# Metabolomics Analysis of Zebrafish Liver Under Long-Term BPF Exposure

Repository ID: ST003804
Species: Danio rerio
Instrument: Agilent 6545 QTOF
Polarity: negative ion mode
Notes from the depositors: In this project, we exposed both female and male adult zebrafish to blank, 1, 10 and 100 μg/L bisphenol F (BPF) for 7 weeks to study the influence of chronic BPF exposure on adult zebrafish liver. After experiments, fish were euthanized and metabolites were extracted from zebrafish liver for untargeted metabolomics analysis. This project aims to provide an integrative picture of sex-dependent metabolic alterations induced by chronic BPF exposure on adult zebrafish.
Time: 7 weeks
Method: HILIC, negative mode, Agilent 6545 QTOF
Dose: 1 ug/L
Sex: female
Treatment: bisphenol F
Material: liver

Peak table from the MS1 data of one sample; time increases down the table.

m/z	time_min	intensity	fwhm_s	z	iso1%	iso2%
190.0	5.83	2.8e2	4	-	-	-
236.1	5.85	4.2e2	8	-	-	-
111.0	5.85	3.4e2	18	-	-	-
95.0	5.88	3.9e2	8	-	-	-
157.1	5.88	3.0e2	10	-	-	-
107.0	5.90	4.7e2	10	-	-	-
105.9	5.90	3.4e2	21	-	-	-
220.0	5.91	3.4e2	11	-	-	-
223.0	5.93	3.8e2	7	-	-	-
364.2	5.98	4.0e2	4	-	-	-
383.1	5.98	3.7e2	6	-	-	-
157.1	6.00	3.4e2	13	-	-	-
308.1	6.05	4.6e2	9	-	-	-
146.0	6.06	3.5e2	5	-	-	-
105.9	6.08	3.1e2	6	-	-	-
358.0	6.11	3.4e2	4	-	-	-
82.0	6.16	4.1e2	5	-	-	-
81.0	6.23	4.6e2	81	-	-	-
999.1	6.23	4.3e2	10	-	-	-
105.9	6.35	3.9e2	30	-	-	-
560.9	6.40	3.4e2	20	-	-	-
121.0	6.40	2.9e2	15	-	-	-
143.1	6.41	3.4e2	32	-	-	-
237.1	6.41	3.1e2	14	-	-	-
125.0	6.45	4.3e2	7	-	-	-
187.0	6.45	3.5e2	5	-	-	-
165.0	6.46	4.3e2	14	-	-	-
167.0	6.46	3.8e2	4	-	-	-
252.1	6.48	3.5e2	6	-	-	-
128.0	6.48	3.1e2	4	-	-	-
101.0	6.51	3.7e2	29	-	-	-
293.2	6.51	3.5e2	20	-	-	-
103.0	6.54	3.9e2	25	-	-	-
157.1	6.56	2.9e2	20	-	-	-
221.1	6.61	3.7e2	7	-	-	-
89.0	6.61	3.5e2	19	-	-	-
101.0	6.63	3.7e2	11	-	-	-
232.9	6.63	3.5e2	9	-	-	-
143.1	6.64	4.0e2	65	-	-	-
533.1	6.64	3.8e2	5	-	-	-
111.0	6.69	4.4e2	4	-	-	-
693.1	6.71	4.7e2	5	-	-	-
252.0	6.71	4.5e2	4	-	-	-
210.9	6.74	4.0e2	6	-	-	-
766.1	6.81	4.5e2	6	-	-	-
101.0	6.83	2.7e2	12	-	-	-
105.9	6.86	3.3e2	15	-	-	-
969.2	6.88	3.5e2	6	-	-	-
609.2	6.89	4.1e2	5	-	-	-
261.0	6.91	3.7e2	6	-	-	-
293.1	6.91	2.9e2	8	-	-	-
145.0	6.94	4.0e2	7	-	-	-
118.1	6.98	4.4e2	8	-	-	-
83.0	6.98	4.2e2	8	-	-	-
171.0	6.98	3.3e2	5	-	-	-
203.1	7.01	3.3e2	5	-	-	-
560.9	7.01	2.9e2	12	-	-	-
115.1	7.04	4.7e2	75	-	-	-
152.0	7.09	4.3e2	7	-	-	-
300.1	7.19	4.6e2	10	-	-	-
129.0	7.22	4.6e2	5	-	-	-
177.0	7.22	3.7e2	5	-	-	-
83.0	7.22	3.6e2	11	-	-	-
495.0	7.24	4.4e2	5	-	-	-
401.0	7.26	4.5e2	4	-	-	-
191.0	7.27	3.4e2	7	-	-	-
270.0	7.29	3.3e2	5	-	-	-
189.1	7.29	3.2e2	5	-	-	-
560.9	7.31	3.0e2	12	-	-	-
684.1	7.34	3.3e2	6	-	-	-
81.0	7.42	2.4e2	4	-	-	-
194.9	7.49	4.0e2	5	-	-	-
135.0	7.54	4.4e2	7	-	-	-
163.0	7.54	2.5e2	4	-	-	-
166.1	7.57	3.8e2	89	-	-	-
176.9	7.59	4.4e2	15	-	-	-
390.9	7.59	3.5e2	7	-	-	-
334.9	7.64	2.8e2	9	-	-	-
322.0	7.67	4.3e2	6	-	-	-
85.0	7.77	3.8e2	12	-	-	-
143.1	7.80	2.8e2	39	-	-	-
445.1	7.82	4.1e2	4	-	-	-
163.0	7.82	2.7e2	10	-	-	-
629.1	7.84	2.9e2	6	-	-	-
121.0	7.85	3.0e2	9	-	-	-
263.0	8.00	4.1e2	7	-	-	-
147.0	8.00	2.9e2	4	-	-	-
85.0	8.02	2.9e2	7	-	-	-
163.0	8.02	2.8e2	8	-	-	-
149.0	8.05	4.4e2	19	-	-	-
83.0	8.07	4.7e2	38	-	-	-
143.9	8.07	3.8e2	19	-	-	-
115.1	8.17	4.5e2	110	-	-	-
129.0	8.19	4.2e2	8	-	-	-
742.1	8.20	3.5e2	4	-	-	-
288.1	8.20	2.9e2	5	-	-	-
80.0	8.24	4.6e2	9	-	-	-
260.1	8.24	4.2e2	8	-	-	-
96.0	8.32	4.3e2	90	-	-	-
188.9	8.43	3.5e2	6	-	-	-
260.9	8.58	4.7e2	9	-	-	-
292.8	8.58	3.4e2	4	-	-	-
320.8	8.63	3.3e2	7	-	-	-
81.0	8.75	3.7e2	21	-	-	-
143.1	9.02	3.2e2	6	-	-	-
157.1	9.10	3.7e2	10	-	-	-
81.0	9.13	2.8e2	7	-	-	-
143.1	9.18	2.9e2	13	-	-	-
166.1	9.20	3.0e2	15	-	-	-
85.0	9.46	3.1e2	6	-	-	-
97.0	9.50	4.2e2	20	-	-	-
123.0	9.50	2.8e2	6	-	-	-
145.0	9.58	2.5e2	23	-	-	-
560.9	9.68	2.3e2	6	-	-	-
97.0	9.74	4.5e2	15	-	-	-
339.9	9.88	3.6e2	197	-	-	-
157.1	9.93	3.1e2	24	-	-	-
85.0	9.94	2.8e2	12	-	-	-
560.9	10.04	2.9e2	20	-	-	-
81.0	10.14	3.2e2	71	-	-	-
174.0	10.18	4.3e2	162	-	-	-
143.1	10.19	3.4e2	21	-	-	-
97.0	10.34	4.3e2	24	-	-	-
97.0	10.66	4.4e2	36	-	-	-
143.1	10.77	2.9e2	17	-	-	-
293.2	10.79	4.4e2	208	-	-	-
560.9	10.84	2.7e2	10	-	-	-
115.1	10.87	3.9e2	97	-	-	-
157.1	10.99	2.6e2	7	-	-	-
116.9	11.00	3.2e2	27	-	-	-
97.0	11.12	4.1e2	9	-	-	-
560.9	11.24	3.3e2	23	-	-	-
81.0	11.24	2.8e2	7	-	-	-
97.0	11.42	3.6e2	8	-	-	-
115.1	11.50	3.6e2	52	-	-	-
116.9	11.62	3.0e2	5	-	-	-
97.0	11.63	3.9e2	13	-	-	-
250.0	11.68	2.7e2	14	-	-	-
107.9	11.73	2.5e2	9	-	-	-
97.0	11.83	3.6e2	24	-	-	-
194.9	12.00	2.7e2	5	-	-	-
560.9	12.03	2.8e2	4	-	-	-
339.9	12.07	3.6e2	14	-	-	-
250.0	12.15	3.4e2	12	-	-	-
133.0	12.25	4.0e2	136	-	-	-
339.9	12.31	2.8e2	38	-	-	-
194.9	12.38	2.8e2	17	-	-	-
97.0	12.40	3.8e2	42	-	-	-
115.1	12.41	2.9e2	15	-	-	-
115.1	12.68	3.3e2	14	-	-	-
250.0	12.85	2.6e2	18	-	-	-
81.0	12.89	3.6e2	4	-	-	-
293.2	12.91	3.8e2	18	-	-	-
293.2	13.08	3.2e2	32	-	-	-
115.1	13.26	3.0e2	14	-	-	-
81.0	13.28	2.6e2	18	-	-	-
97.0	13.51	2.9e2	7	-	-	-
115.1	13.72	2.8e2	6	-	-	-
81.0	13.94	3.3e2	11	-	-	-
133.0	13.99	2.9e2	20	-	-	-
81.0	14.27	3.3e2	8	-	-	-
115.1	14.39	3.4e2	6	-	-	-
96.0	14.49	3.4e2	99	-	-	-
97.0	15.05	2.6e2	9	-	-	-
81.0	15.75	2.9e2	18	-	-	-
96.0	15.95	4.5e2	46	-	-	-
97.0	15.98	3.1e2	25	-	-	-
85.0	16.00	3.4e2	14	-	-	-
325.0	16.03	3.7e2	45	-	-	-
265.0	16.11	2.7e2	10	-	-	-
281.0	16.20	2.9e2	10	-	-	-
491.0	16.45	3.1e2	51	-	-	-
183.0	16.46	3.1e2	11	-	-	-
265.0	16.48	2.8e2	8	-	-	-
281.0	16.58	3.5e2	32	-	-	-
196.0	16.85	3.7e2	62	-	-	-
325.0	16.90	3.4e2	6	-	-	-
103.0	16.96	3.8e2	79	-	-	-
246.0	16.98	3.1e2	19	-	-	-
281.0	17.10	3.1e2	25	-	-	-
85.0	17.10	2.9e2	10	-	-	-
246.0	17.15	3.0e2	7	-	-	-
491.0	17.15	2.5e2	9	-	-	-
183.0	17.28	3.1e2	7	-	-	-
325.0	17.31	2.8e2	5	-	-	-
85.0	17.50	3.2e2	13	-	-	-
325.0	17.78	2.8e2	27	-	-	-
957.0	17.78	2.5e2	9	-	-	-
95.0	18.01	2.7e2	18	-	-	-
265.0	18.03	3.2e2	8	-	-	-
491.0	18.05	2.8e2	18	-	-	-
183.0	18.13	2.7e2	10	-	-	-
246.0	18.16	3.2e2	15	-	-	-
103.0	18.23	3.7e2	73	-	-	-
281.0	18.25	3.5e2	57	-	-	-
325.0	18.51	3.7e2	34	-	-	-
196.0	18.53	3.9e2	32	-	-	-
246.0	18.61	2.8e2	9	-	-	-
85.0	18.63	4.6e2	6	-	-	-
95.0	18.68	3.0e2	24	-	-	-
